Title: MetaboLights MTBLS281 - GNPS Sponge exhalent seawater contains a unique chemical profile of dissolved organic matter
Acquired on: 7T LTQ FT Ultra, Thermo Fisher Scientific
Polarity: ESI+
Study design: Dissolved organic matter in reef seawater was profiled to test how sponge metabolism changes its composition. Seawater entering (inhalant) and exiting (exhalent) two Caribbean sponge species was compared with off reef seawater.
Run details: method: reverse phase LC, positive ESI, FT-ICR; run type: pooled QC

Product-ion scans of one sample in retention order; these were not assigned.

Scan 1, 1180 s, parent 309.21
strong (>30%): 291.2087
medium (5-30%): 245.1187 249.2361 263.1100 265.1558 273.2002 277.0819 281.0969 290.6999 292.1086
weak (<5%): 231.0974 251.2693 253.1422 267.2193

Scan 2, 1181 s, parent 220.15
strong (>30%): 147.9988 149.1055 164.1028 167.0602 184.1489 202.0641
medium (5-30%): 86.0168 108.9709 121.0781 128.0391 136.1241 146.0317 146.9902 178.1421 192.0950 203.1542
weak (<5%): 107.0439 111.0133

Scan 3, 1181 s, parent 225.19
strong (>30%): 207.1082
medium (5-30%): 109.0983 110.9053 123.0275 137.0348 149.1631 151.1325 165.0447 169.0903 179.0497 181.0485 183.1112 189.1544 197.0858 208.1752
weak (<5%): 139.1350 153.1014 183.9012

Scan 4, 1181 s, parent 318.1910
strong (>30%): 300.0619 300.9823
medium (5-30%): 113.0417 189.9692 254.1942 262.1855 272.1109 273.1459 274.2226 290.1491
weak (<5%): 122.1394 208.1387 241.1195 244.2523 259.9563 271.0829 276.1815 282.2647

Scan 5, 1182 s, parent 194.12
strong (>30%): 165.9831
medium (5-30%): 135.0011 152.8909 175.9391 179.0385
weak (<5%): 121.0249 151.9487

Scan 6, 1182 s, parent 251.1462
strong (>30%): 190.9850 205.0569 233.0600
medium (5-30%): 148.9963 163.0806 176.9834 178.9798 200.0661 201.1185
weak (<5%): 180.9541

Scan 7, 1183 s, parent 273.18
strong (>30%): 255.0545
medium (5-30%): 132.9704 167.1597 213.0990 217.0543 227.1687 231.1850 237.0841 245.0497 256.1857
weak (<5%): 200.8608 209.1673 214.0616 215.2733 219.1875 229.1818 240.9781

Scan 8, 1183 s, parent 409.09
strong (>30%): 281.2372 391.0966
medium (5-30%): 163.1531 177.1233 263.2154 311.1871 344.9204 349.0593 363.1255 365.3238 373.1656 390.3173 392.3115
weak (<5%): 168.8673 203.2200 366.3000 381.2579 400.6940

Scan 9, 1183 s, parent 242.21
strong (>30%): 130.0579
medium (5-30%): 112.9967 224.0603
weak (<5%): 214.0215 225.2649

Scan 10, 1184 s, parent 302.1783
strong (>30%): 232.0989 256.0616 284.0648
medium (5-30%): 186.0781 215.1251 257.1003 260.2745 283.1389 285.0604
weak (<5%): 217.0532 255.0892 269.9601

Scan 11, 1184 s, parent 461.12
strong (>30%): 443.1528
medium (5-30%): 175.2042 293.0187 297.3590 315.2429 333.2740 415.2448 416.1287 425.0076 442.2286 444.1426
weak (<5%): 209.1344 379.2047 387.3502 397.2084 399.2390 402.1507 417.3285

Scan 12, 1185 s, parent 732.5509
strong (>30%): 357.3582 450.7505 673.0798 687.6511 689.2433 697.2974 714.8790 715.4751 724.4968
medium (5-30%): 360.3152 438.4210 462.0643 586.1783 645.7677 660.7325 666.2471 679.2592 705.3482
